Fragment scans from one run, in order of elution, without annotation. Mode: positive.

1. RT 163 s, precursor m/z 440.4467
mz:440.4445 ab:100, mz:88.1131 ab:88, mz:310.2278 ab:9, mz:423.3845 ab:8, mz:405.3796 ab:7, mz:100.1138 ab:7, mz:384.2525 ab:6, mz:405.3332 ab:6, mz:423.2509 ab:5, mz:405.3569 ab:5, mz:339.1904 ab:5, mz:423.4005 ab:4, mz:338.1917 ab:3, mz:59.0606 ab:3, mz:175.0428 ab:3, mz:239.1564 ab:3

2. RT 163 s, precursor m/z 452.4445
mz:452.4460 ab:100, mz:239.1495 ab:80, mz:100.1148 ab:49, mz:435.3753 ab:40, mz:312.9894 ab:37, mz:435.3323 ab:33, mz:88.1140 ab:21, mz:184.0739 ab:17, mz:326.9580 ab:16, mz:293.1776 ab:15, mz:149.0208 ab:14, mz:133.0882 ab:12, mz:392.2857 ab:10, mz:392.3360 ab:10, mz:83.0871 ab:10, mz:100.1241 ab:9, mz:417.2904 ab:7, mz:359.1802 ab:7

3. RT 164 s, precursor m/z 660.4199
mz:660.4252 ab:100, mz:184.0715 ab:26, mz:600.2299 ab:6, mz:520.9426 ab:6, mz:88.1096 ab:3, mz:133.0729 ab:1

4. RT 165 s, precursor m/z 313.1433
mz:149.0245 ab:100, mz:91.0566 ab:90, mz:205.0869 ab:39, mz:295.1341 ab:10, mz:65.0414 ab:8, mz:296.2032 ab:7

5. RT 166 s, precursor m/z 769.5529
mz:413.2649 ab:100, mz:769.5637 ab:18, mz:184.0762 ab:5, mz:379.2785 ab:5

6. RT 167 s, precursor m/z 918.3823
mz:901.3648 ab:100, mz:883.3513 ab:21, mz:918.3915 ab:20, mz:783.2797 ab:6, mz:823.3354 ab:4, mz:823.3020 ab:3

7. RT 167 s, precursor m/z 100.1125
mz:55.0574 ab:100, mz:100.1142 ab:90, mz:83.0875 ab:80

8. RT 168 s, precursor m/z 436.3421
mz:436.3401 ab:100, mz:391.2851 ab:55, mz:149.0220 ab:46, mz:419.2554 ab:10, mz:167.0343 ab:7, mz:71.0888 ab:3, mz:279.1638 ab:3, mz:390.0481 ab:3, mz:418.3417 ab:2, mz:102.1247 ab:2, mz:113.1421 ab:2, mz:279.1501 ab:2

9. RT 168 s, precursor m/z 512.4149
mz:512.4080 ab:100, mz:327.2028 ab:25, mz:388.9711 ab:17, mz:88.1167 ab:6, mz:495.3808 ab:6, mz:133.0840 ab:5, mz:89.0622 ab:5, mz:374.9933 ab:4, mz:477.3315 ab:3, mz:177.1208 ab:3, mz:495.4091 ab:2, mz:477.3886 ab:2, mz:265.1586 ab:2, mz:386.9421 ab:2, mz:104.1040 ab:2, mz:185.0711 ab:1, mz:142.9385 ab:1, mz:100.1107 ab:1

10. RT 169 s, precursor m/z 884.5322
mz:884.5251 ab:100, mz:184.0732 ab:14, mz:866.5080 ab:11, mz:712.4622 ab:8, mz:726.4826 ab:5, mz:881.7427 ab:3, mz:825.4627 ab:3, mz:824.4776 ab:3, mz:700.4543 ab:2, mz:848.5051 ab:1, mz:726.4550 ab:1, mz:674.4278 ab:1, mz:672.4426 ab:1, mz:737.4794 ab:1, mz:866.5763 ab:1, mz:848.4776 ab:1, mz:824.5242 ab:1

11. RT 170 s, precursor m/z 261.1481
mz:98.9762 ab:100, mz:99.9786 ab:46, mz:158.9967 ab:21, mz:140.0099 ab:18, mz:141.0024 ab:11, mz:160.0387 ab:11, mz:159.9979 ab:9, mz:141.0433 ab:9, mz:159.0362 ab:7, mz:141.0082 ab:7, mz:201.0581 ab:5

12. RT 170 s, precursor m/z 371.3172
mz:354.3459 ab:100, mz:267.0034 ab:62, mz:371.3149 ab:44, mz:59.0644 ab:31, mz:353.3092 ab:29, mz:353.2270 ab:25, mz:129.0576 ab:19, mz:355.0703 ab:14, mz:354.2065 ab:14, mz:353.3265 ab:11, mz:88.1151 ab:11, mz:168.9746 ab:7, mz:59.0726 ab:4

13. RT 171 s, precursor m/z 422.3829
mz:319.2837 ab:100, mz:405.3608 ab:94, mz:349.1774 ab:62, mz:149.0217 ab:58, mz:151.0976 ab:36, mz:88.1139 ab:34, mz:100.1132 ab:28, mz:184.0744 ab:27, mz:327.0427 ab:27, mz:238.1266 ab:23, mz:405.2763 ab:22, mz:315.0028 ab:20, mz:89.0583 ab:17, mz:223.1383 ab:16, mz:391.2818 ab:15, mz:84.0778 ab:13, mz:320.1520 ab:13, mz:301.2881 ab:13

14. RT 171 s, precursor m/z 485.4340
mz:485.4283 ab:100, mz:100.1143 ab:41, mz:59.0625 ab:13, mz:425.3358 ab:12, mz:384.2557 ab:11, mz:184.0668 ab:6, mz:411.2408 ab:6, mz:370.3591 ab:6, mz:88.1128 ab:5, mz:324.2321 ab:3

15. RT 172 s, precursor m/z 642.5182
mz:560.3657 ab:100, mz:642.5182 ab:95, mz:501.3048 ab:26, mz:582.3319 ab:18, mz:560.3851 ab:17, mz:580.3181 ab:13, mz:501.3969 ab:8, mz:88.1111 ab:7

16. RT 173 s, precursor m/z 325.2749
mz:325.2745 ab:100, mz:88.1135 ab:37, mz:208.1720 ab:24, mz:308.2560 ab:11, mz:181.0564 ab:9, mz:180.1758 ab:8, mz:93.0715 ab:7, mz:224.1102 ab:6, mz:308.2910 ab:6, mz:266.1909 ab:4, mz:238.1691 ab:4, mz:224.1409 ab:4, mz:224.1641 ab:4, mz:95.0876 ab:3, mz:121.0984 ab:3, mz:242.1927 ab:3, mz:224.0954 ab:2, mz:83.0846 ab:2

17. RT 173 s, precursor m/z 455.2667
mz:321.2144 ab:100, mz:455.2686 ab:99, mz:414.2698 ab:99, mz:395.2473 ab:27, mz:413.2708 ab:10, mz:88.1172 ab:6, mz:413.2535 ab:4, mz:395.1625 ab:3, mz:321.2427 ab:3

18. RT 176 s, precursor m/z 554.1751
mz:371.1016 ab:100, mz:355.0685 ab:78, mz:281.0522 ab:27, mz:554.1781 ab:25, mz:223.0654 ab:24, mz:266.9984 ab:23, mz:207.0333 ab:13, mz:537.1510 ab:9, mz:297.0824 ab:6, mz:341.0226 ab:5, mz:265.0205 ab:4, mz:73.0484 ab:3, mz:503.1150 ab:3, mz:519.1367 ab:3

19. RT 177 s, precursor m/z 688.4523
mz:688.4517 ab:100, mz:184.0732 ab:18, mz:503.2953 ab:2, mz:671.4830 ab:2, mz:133.0875 ab:1, mz:606.4290 ab:1, mz:503.3282 ab:1, mz:415.2677 ab:1

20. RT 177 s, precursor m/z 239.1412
mz:239.1409 ab:100, mz:197.0922 ab:17, mz:105.0367 ab:15, mz:197.0997 ab:13, mz:98.9765 ab:11, mz:163.0753 ab:9, mz:127.0519 ab:8, mz:169.0950 ab:6, mz:138.0545 ab:6, mz:154.0858 ab:4, mz:84.0785 ab:3, mz:84.0858 ab:3, mz:151.0516 ab:3, mz:59.0531 ab:3, mz:84.0464 ab:2, mz:170.0732 ab:2, mz:155.0475 ab:1

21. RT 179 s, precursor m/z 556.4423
mz:373.1011 ab:100, mz:556.4435 ab:82, mz:357.0687 ab:75, mz:371.1028 ab:28, mz:355.0719 ab:25, mz:372.1019 ab:24, mz:356.0750 ab:19, mz:223.0656 ab:19, mz:283.0499 ab:18, mz:371.2284 ab:16, mz:267.0004 ab:15, mz:268.9996 ab:15, mz:225.0594 ab:15, mz:539.1507 ab:13, mz:281.0540 ab:12, mz:207.0317 ab:8, mz:224.0654 ab:8, mz:521.1364 ab:7

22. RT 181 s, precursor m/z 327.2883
mz:98.9850 ab:100, mz:174.9929 ab:58, mz:251.0011 ab:44, mz:310.2819 ab:42, mz:152.0662 ab:21, mz:215.0275 ab:16, mz:228.0997 ab:11, mz:309.3136 ab:11, mz:88.0748 ab:11, mz:251.0522 ab:10, mz:153.0683 ab:9, mz:109.0996 ab:8, mz:57.0730 ab:8, mz:168.0527 ab:7, mz:69.0726 ab:5, mz:233.0299 ab:5, mz:168.0634 ab:4, mz:71.0868 ab:4

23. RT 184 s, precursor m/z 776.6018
mz:391.2843 ab:100, mz:184.0728 ab:36, mz:758.5225 ab:28, mz:699.3986 ab:15, mz:149.0234 ab:14, mz:716.4572 ab:12, mz:386.3306 ab:12, mz:591.3772 ab:11, mz:758.4689 ab:11, mz:591.3518 ab:11, mz:716.5326 ab:10, mz:716.3926 ab:9, mz:716.4304 ab:9, mz:413.2633 ab:9, mz:759.5535 ab:8, mz:133.0919 ab:7, mz:185.0804 ab:7, mz:716.5024 ab:7

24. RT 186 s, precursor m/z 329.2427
mz:329.2448 ab:100, mz:98.9855 ab:20, mz:252.9954 ab:9, mz:174.9918 ab:8, mz:176.9869 ab:5, mz:269.1892 ab:5, mz:250.9946 ab:3, mz:270.1418 ab:2, mz:326.9694 ab:2, mz:312.2993 ab:2, mz:294.1985 ab:1, mz:251.0087 ab:1, mz:185.1424 ab:1, mz:99.0539 ab:1, mz:294.3050 ab:1

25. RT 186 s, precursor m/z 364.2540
mz:329.2954 ab:100, mz:323.2264 ab:88, mz:347.3078 ab:56, mz:255.2671 ab:12, mz:254.2550 ab:9, mz:328.2940 ab:7, mz:253.2527 ab:6, mz:255.2534 ab:5, mz:273.2725 ab:4, mz:71.0890 ab:3, mz:55.0602 ab:3

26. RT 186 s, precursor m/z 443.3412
mz:323.2261 ab:100, mz:309.2113 ab:23, mz:383.2498 ab:20, mz:341.2359 ab:4

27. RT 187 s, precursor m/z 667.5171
mz:667.5189 ab:100, mz:323.2269 ab:27, mz:309.2115 ab:26, mz:607.4998 ab:24, mz:383.2504 ab:4, mz:649.5043 ab:1, mz:308.2377 ab:1, mz:341.2356 ab:1, mz:665.3880 ab:1, mz:625.5018 ab:1, mz:353.2405 ab:1

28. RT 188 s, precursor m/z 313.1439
mz:149.0233 ab:100, mz:91.0563 ab:84, mz:313.1414 ab:52, mz:205.0837 ab:13, mz:205.0928 ab:13, mz:121.0291 ab:10, mz:296.1895 ab:8, mz:193.1589 ab:5

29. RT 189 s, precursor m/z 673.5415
mz:329.2446 ab:100, mz:673.5364 ab:56, mz:367.2823 ab:18, mz:613.4993 ab:6, mz:389.2624 ab:5

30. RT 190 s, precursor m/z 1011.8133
mz:667.5189 ab:100, mz:1011.8125 ab:97, mz:727.5391 ab:12, mz:309.2114 ab:7

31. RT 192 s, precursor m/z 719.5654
mz:413.2671 ab:100, mz:329.2464 ab:21, mz:184.0757 ab:6, mz:301.1396 ab:4, mz:329.1603 ab:4, mz:675.4876 ab:4, mz:392.2881 ab:3, mz:701.4453 ab:3, mz:702.4378 ab:3

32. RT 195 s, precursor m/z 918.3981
mz:901.3587 ab:100, mz:807.3203 ab:36, mz:918.3930 ab:17, mz:689.2405 ab:5, mz:783.2822 ab:3

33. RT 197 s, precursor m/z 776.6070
mz:391.2851 ab:100, mz:149.0234 ab:32, mz:167.0351 ab:11, mz:279.1627 ab:11, mz:184.0725 ab:7, mz:261.1458 ab:6, mz:758.5222 ab:5, mz:574.3769 ab:4

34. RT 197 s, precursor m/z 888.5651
mz:888.5633 ab:100, mz:852.5398 ab:35, mz:184.0728 ab:11, mz:870.5350 ab:8, mz:870.5694 ab:6, mz:871.3580 ab:3, mz:716.4688 ab:2, mz:800.4651 ab:2, mz:718.4597 ab:1, mz:828.4740 ab:1

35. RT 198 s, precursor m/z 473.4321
mz:473.4311 ab:100, mz:88.1129 ab:93, mz:413.2658 ab:65, mz:88.0776 ab:5, mz:455.3905 ab:4

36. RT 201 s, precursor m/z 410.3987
mz:88.1130 ab:100, mz:410.3981 ab:59, mz:393.2942 ab:48, mz:149.0237 ab:48, mz:150.0259 ab:39, mz:151.0308 ab:27, mz:393.2755 ab:12, mz:168.0348 ab:8, mz:393.3759 ab:7, mz:350.2537 ab:7, mz:281.1635 ab:6, mz:167.0345 ab:6, mz:100.1186 ab:6, mz:169.0364 ab:5, mz:393.3364 ab:5, mz:309.1876 ab:5, mz:375.3217 ab:5, mz:250.1786 ab:4

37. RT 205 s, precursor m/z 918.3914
mz:901.3591 ab:100, mz:807.3222 ab:49, mz:918.3908 ab:34, mz:767.2921 ab:17, mz:783.2850 ab:4, mz:689.2427 ab:4

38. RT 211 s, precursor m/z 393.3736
mz:149.0228 ab:100, mz:150.0265 ab:85, mz:151.0286 ab:50, mz:376.2622 ab:11, mz:168.0370 ab:9, mz:167.0339 ab:8, mz:281.1648 ab:7, mz:169.0392 ab:7, mz:393.3719 ab:5, mz:280.1627 ab:5, mz:71.0873 ab:4, mz:57.0732 ab:3

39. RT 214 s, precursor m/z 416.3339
mz:416.3304 ab:100, mz:88.1143 ab:92, mz:399.3513 ab:39, mz:399.3082 ab:36, mz:157.0851 ab:30, mz:399.2619 ab:26, mz:239.2344 ab:13, mz:115.0706 ab:13, mz:129.0611 ab:12, mz:283.2654 ab:11, mz:99.0425 ab:11, mz:253.9293 ab:11, mz:157.0787 ab:10, mz:142.0938 ab:10, mz:381.3005 ab:10, mz:171.0975 ab:9, mz:299.1569 ab:9, mz:184.0695 ab:7

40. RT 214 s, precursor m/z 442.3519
mz:169.0898 ab:100, mz:407.3905 ab:93, mz:425.3237 ab:79, mz:88.1110 ab:62, mz:442.3478 ab:59, mz:425.3088 ab:48, mz:425.3484 ab:42, mz:123.0833 ab:37, mz:407.3199 ab:31, mz:102.1320 ab:16, mz:88.1236 ab:14, mz:100.1103 ab:10, mz:260.0188 ab:8

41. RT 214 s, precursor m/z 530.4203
mz:88.1140 ab:100, mz:530.4232 ab:99, mz:132.1408 ab:6, mz:225.0102 ab:5, mz:495.3726 ab:5, mz:495.4008 ab:5, mz:88.0788 ab:5, mz:123.1245 ab:4

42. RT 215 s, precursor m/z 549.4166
mz:489.2534 ab:100, mz:549.4214 ab:39, mz:317.1023 ab:28, mz:540.9005 ab:19, mz:204.9822 ab:16, mz:133.0836 ab:11, mz:540.9320 ab:9, mz:262.1397 ab:8, mz:503.3015 ab:6, mz:265.0029 ab:5, mz:273.1196 ab:4, mz:219.1160 ab:4, mz:377.1193 ab:4

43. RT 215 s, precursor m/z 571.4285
mz:571.4321 ab:100, mz:413.2694 ab:31, mz:562.9156 ab:30, mz:413.2502 ab:11, mz:447.9821 ab:7, mz:554.2676 ab:5, mz:89.0631 ab:4, mz:177.1130 ab:4, mz:413.2923 ab:4, mz:221.1409 ab:4, mz:518.5010 ab:3, mz:309.1875 ab:3, mz:563.4141 ab:2, mz:71.0890 ab:2, mz:59.0668 ab:2, mz:485.2545 ab:1

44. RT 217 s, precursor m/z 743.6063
mz:743.6032 ab:100, mz:478.3492 ab:68, mz:88.1132 ab:8, mz:479.3575 ab:5, mz:391.2508 ab:3

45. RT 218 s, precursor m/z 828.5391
mz:828.5363 ab:100, mz:769.4557 ab:11, mz:810.5268 ab:10, mz:184.0731 ab:4, mz:627.4538 ab:2, mz:681.3779 ab:2, mz:751.4534 ab:2, mz:645.4728 ab:2, mz:557.3795 ab:1, mz:639.3597 ab:1, mz:740.4429 ab:1, mz:329.1089 ab:1, mz:305.2089 ab:1

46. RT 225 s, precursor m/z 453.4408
mz:453.4431 ab:100, mz:59.0635 ab:26, mz:436.3777 ab:7, mz:88.1148 ab:6, mz:435.4226 ab:5, mz:239.1503 ab:3, mz:313.9926 ab:2, mz:100.1131 ab:2, mz:418.3473 ab:2, mz:184.0726 ab:2, mz:133.0855 ab:1, mz:393.1929 ab:1, mz:393.3853 ab:1, mz:102.1286 ab:1, mz:137.1328 ab:1, mz:240.1469 ab:1, mz:109.1046 ab:1, mz:435.3734 ab:1

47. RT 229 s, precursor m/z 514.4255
mz:514.4285 ab:100, mz:88.1140 ab:36, mz:479.4037 ab:15, mz:413.2632 ab:15, mz:328.1974 ab:6, mz:327.2010 ab:5, mz:497.4259 ab:4, mz:497.4140 ab:3, mz:433.3630 ab:2, mz:100.1131 ab:2, mz:391.2860 ab:2, mz:367.1866 ab:2, mz:479.4407 ab:2, mz:88.0759 ab:1

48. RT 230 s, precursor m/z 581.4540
mz:581.4496 ab:100, mz:387.9727 ab:17, mz:444.0659 ab:14, mz:521.3587 ab:10, mz:504.1321 ab:7, mz:373.9915 ab:7, mz:523.2654 ab:5, mz:521.2886 ab:5, mz:313.9432 ab:4, mz:59.0658 ab:4, mz:386.9733 ab:4, mz:546.4838 ab:3, mz:521.2337 ab:3, mz:327.9635 ab:2, mz:299.9312 ab:2, mz:564.4797 ab:2, mz:546.1869 ab:2, mz:494.3677 ab:2

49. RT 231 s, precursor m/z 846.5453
mz:846.5491 ab:100, mz:686.4371 ab:15, mz:184.0730 ab:15, mz:700.4581 ab:6, mz:788.5427 ab:4, mz:729.4539 ab:2, mz:828.5494 ab:2, mz:788.5714 ab:1, mz:550.3482 ab:1, mz:711.4492 ab:1, mz:828.5090 ab:1, mz:787.4113 ab:1, mz:605.4188 ab:1, mz:674.4406 ab:1, mz:810.5340 ab:1, mz:702.4320 ab:1, mz:712.4697 ab:1, mz:673.4541 ab:1

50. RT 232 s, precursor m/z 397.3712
mz:173.0406 ab:100, mz:285.1654 ab:90, mz:155.0313 ab:78, mz:339.2713 ab:26, mz:361.3453 ab:20, mz:123.1210 ab:19, mz:379.3079 ab:16, mz:339.1749 ab:12, mz:109.1073 ab:12, mz:141.0976 ab:10, mz:237.1212 ab:10, mz:227.1566 ab:10, mz:59.0618 ab:9, mz:379.1994 ab:9, mz:337.0325 ab:9, mz:296.1680 ab:8, mz:102.1250 ab:8, mz:141.0641 ab:8

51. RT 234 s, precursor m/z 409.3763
mz:149.0238 ab:100, mz:409.3784 ab:89, mz:392.2886 ab:83, mz:150.0265 ab:51, mz:167.0341 ab:13, mz:280.1643 ab:10, mz:168.0371 ab:7, mz:279.1594 ab:6, mz:138.1281 ab:5, mz:153.1395 ab:5, mz:71.0872 ab:4, mz:262.1543 ab:4

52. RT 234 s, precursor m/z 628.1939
mz:371.1018 ab:100, mz:355.0690 ab:96, mz:628.1950 ab:69, mz:445.1218 ab:26, mz:267.0006 ab:25, mz:223.0644 ab:24, mz:281.0518 ab:23, mz:341.0192 ab:20, mz:429.0889 ab:17, mz:207.0331 ab:8, mz:297.0821 ab:7, mz:593.1576 ab:6, mz:446.9703 ab:5, mz:611.1606 ab:4, mz:73.0493 ab:3

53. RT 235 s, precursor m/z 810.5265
mz:810.5272 ab:100, mz:751.4517 ab:23, mz:627.4604 ab:17, mz:184.0738 ab:4, mz:807.9136 ab:1, mz:751.4946 ab:1, mz:413.2569 ab:1

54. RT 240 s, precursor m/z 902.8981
mz:886.3684 ab:100, mz:885.3661 ab:67, mz:767.2902 ab:7, mz:768.2932 ab:7, mz:808.3248 ab:6, mz:807.3216 ab:5, mz:887.3697 ab:5, mz:689.2433 ab:3

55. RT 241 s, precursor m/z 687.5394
mz:392.2558 ab:100, mz:687.5466 ab:49, mz:391.2425 ab:17, mz:308.1998 ab:16, mz:374.2395 ab:12, mz:390.2368 ab:10, mz:652.4771 ab:5, mz:289.1864 ab:4, mz:670.5173 ab:4, mz:652.5195 ab:4, mz:88.1136 ab:3

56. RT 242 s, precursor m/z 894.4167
mz:885.3670 ab:100, mz:886.3646 ab:89, mz:869.3736 ab:21, mz:887.3758 ab:13, mz:807.3192 ab:8, mz:768.3052 ab:5, mz:767.2781 ab:5, mz:870.3792 ab:4, mz:887.3386 ab:4, mz:767.3098 ab:4

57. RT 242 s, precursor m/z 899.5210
mz:891.3785 ab:100, mz:892.3640 ab:15, mz:890.3770 ab:10, mz:881.5654 ab:9, mz:892.3893 ab:6, mz:894.3975 ab:3, mz:888.4137 ab:3

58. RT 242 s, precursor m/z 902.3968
mz:885.3661 ab:100, mz:887.7637 ab:16, mz:767.2883 ab:15, mz:902.3930 ab:13, mz:807.3196 ab:12, mz:886.3663 ab:9, mz:689.2420 ab:7, mz:887.3223 ab:6, mz:649.2108 ab:6

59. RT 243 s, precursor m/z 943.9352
mz:885.3631 ab:100, mz:886.3688 ab:45, mz:905.3447 ab:20, mz:59.0633 ab:13, mz:943.9362 ab:6, mz:905.8397 ab:6, mz:767.2959 ab:5, mz:887.3890 ab:5, mz:903.3921 ab:5, mz:887.3589 ab:5, mz:904.8470 ab:4, mz:807.3191 ab:4, mz:904.3386 ab:4, mz:768.2996 ab:4

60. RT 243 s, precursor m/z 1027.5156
mz:143.1549 ab:100, mz:1027.5110 ab:89, mz:967.3580 ab:39, mz:143.1169 ab:7, mz:907.3715 ab:6, mz:986.3134 ab:5, mz:985.3846 ab:4, mz:885.3546 ab:3

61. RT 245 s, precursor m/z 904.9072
mz:887.3774 ab:100, mz:888.3792 ab:83, mz:885.3687 ab:48, mz:886.3716 ab:14, mz:769.2967 ab:8, mz:809.3242 ab:6, mz:768.2993 ab:4, mz:767.2946 ab:4, mz:810.3318 ab:3

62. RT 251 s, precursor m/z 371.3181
mz:371.3129 ab:100, mz:129.0542 ab:65, mz:59.0632 ab:31, mz:203.0688 ab:26, mz:259.1905 ab:23, mz:147.0643 ab:22, mz:111.0463 ab:19, mz:354.3419 ab:14, mz:101.0600 ab:14, mz:259.1319 ab:13, mz:315.1958 ab:13, mz:185.0540 ab:13, mz:241.1782 ab:10, mz:88.1140 ab:9, mz:353.2231 ab:9, mz:71.0882 ab:7, mz:57.0737 ab:6, mz:315.1846 ab:6

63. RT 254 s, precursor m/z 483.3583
mz:483.3572 ab:100, mz:425.3057 ab:23, mz:59.0635 ab:12, mz:466.4330 ab:12, mz:369.2426 ab:11, mz:341.2498 ab:6, mz:448.4263 ab:6, mz:313.1847 ab:4, mz:285.1849 ab:3, mz:465.3418 ab:3, mz:88.1140 ab:3, mz:245.1530 ab:2, mz:442.3015 ab:2, mz:409.2867 ab:2, mz:151.1479 ab:2, mz:465.4332 ab:1, mz:397.3197 ab:1, mz:423.3149 ab:1

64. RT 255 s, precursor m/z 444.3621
mz:315.1940 ab:100, mz:427.3086 ab:73, mz:371.2580 ab:70, mz:203.0700 ab:61, mz:259.1342 ab:60, mz:427.3829 ab:52, mz:315.1728 ab:29, mz:427.2880 ab:28, mz:239.2324 ab:25, mz:427.3645 ab:22, mz:297.1915 ab:19, mz:384.2858 ab:17, mz:185.0641 ab:16, mz:427.3408 ab:13, mz:157.0885 ab:13, mz:88.1168 ab:12, mz:185.1159 ab:9, mz:95.0850 ab:9

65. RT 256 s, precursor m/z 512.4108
mz:512.4175 ab:100, mz:327.2024 ab:34, mz:425.3064 ab:26, mz:88.1133 ab:12, mz:369.2419 ab:10, mz:341.2496 ab:7, mz:495.3746 ab:6, mz:133.0858 ab:5, mz:313.1903 ab:5, mz:89.0635 ab:5, mz:495.4096 ab:4, mz:425.2705 ab:3, mz:495.4628 ab:2, mz:477.3563 ab:2, mz:239.1535 ab:2, mz:177.1153 ab:2, mz:285.1872 ab:2, mz:477.4522 ab:2

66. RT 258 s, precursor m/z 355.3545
mz:338.3432 ab:100, mz:321.3190 ab:15, mz:303.3042 ab:12, mz:337.2811 ab:5, mz:337.3454 ab:5, mz:338.2353 ab:4, mz:267.0015 ab:4, mz:295.1967 ab:4

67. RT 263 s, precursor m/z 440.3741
mz:423.3631 ab:100, mz:88.1135 ab:70, mz:423.4245 ab:59, mz:184.0715 ab:45, mz:440.3708 ab:40, mz:377.3805 ab:37, mz:423.3399 ab:26, mz:123.1162 ab:25, mz:423.3987 ab:20, mz:423.4481 ab:20, mz:353.2635 ab:18, mz:405.3751 ab:13, mz:69.0720 ab:11, mz:107.0874 ab:10, mz:103.1354 ab:6, mz:179.1069 ab:4

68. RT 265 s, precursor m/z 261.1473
mz:98.9777 ab:100, mz:99.9822 ab:32, mz:160.0325 ab:24, mz:140.0011 ab:22, mz:158.9883 ab:21, mz:201.0652 ab:18, mz:141.0050 ab:15, mz:244.1203 ab:15, mz:159.0331 ab:12, mz:141.0414 ab:11, mz:160.0437 ab:8, mz:54.9861 ab:7, mz:183.0773 ab:6, mz:160.0016 ab:5, mz:138.9985 ab:5

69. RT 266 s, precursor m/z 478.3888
mz:88.1136 ab:100, mz:478.3896 ab:76, mz:371.1028 ab:25, mz:355.0716 ab:18, mz:281.0507 ab:17, mz:297.0816 ab:7, mz:207.0328 ab:6, mz:266.9995 ab:6, mz:223.0640 ab:6, mz:221.0849 ab:5

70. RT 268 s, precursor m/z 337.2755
mz:279.0974 ab:100, mz:254.1487 ab:61, mz:216.9525 ab:37, mz:238.1613 ab:31, mz:236.1377 ab:31, mz:319.3303 ab:27, mz:277.1989 ab:25, mz:151.0933 ab:25, mz:153.0618 ab:12, mz:250.2304 ab:8, mz:172.9494 ab:7

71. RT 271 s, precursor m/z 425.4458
mz:88.1134 ab:100, mz:425.4490 ab:30, mz:88.0779 ab:12, mz:408.3491 ab:11, mz:365.3439 ab:8, mz:369.2585 ab:6, mz:407.3864 ab:5, mz:240.1577 ab:4, mz:102.1315 ab:4, mz:369.2391 ab:4, mz:109.1028 ab:3, mz:313.1709 ab:3, mz:189.1675 ab:3

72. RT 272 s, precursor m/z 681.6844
mz:344.3507 ab:100, mz:681.6830 ab:24

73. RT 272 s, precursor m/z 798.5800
mz:391.2847 ab:100, mz:780.5513 ab:85, mz:184.0736 ab:28, mz:149.0236 ab:26, mz:167.0339 ab:10, mz:279.1569 ab:9, mz:261.1470 ab:5, mz:408.3142 ab:5

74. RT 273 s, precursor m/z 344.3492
mz:327.0789 ab:100, mz:344.3499 ab:69, mz:327.0094 ab:23, mz:98.9849 ab:13, mz:174.9947 ab:11, mz:250.9997 ab:10, mz:327.1999 ab:9, mz:215.0284 ab:5, mz:251.0454 ab:5, mz:88.1140 ab:4, mz:152.0632 ab:3, mz:153.0720 ab:3

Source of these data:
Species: Mus musculus
Health: control
Enos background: +/+
Genotype: db/m
Material: plasma
Study: Metabolomics Workbench ST000672 - GNPS - Diabetic Microvascular Plasma/Tissue Comparison (part II)
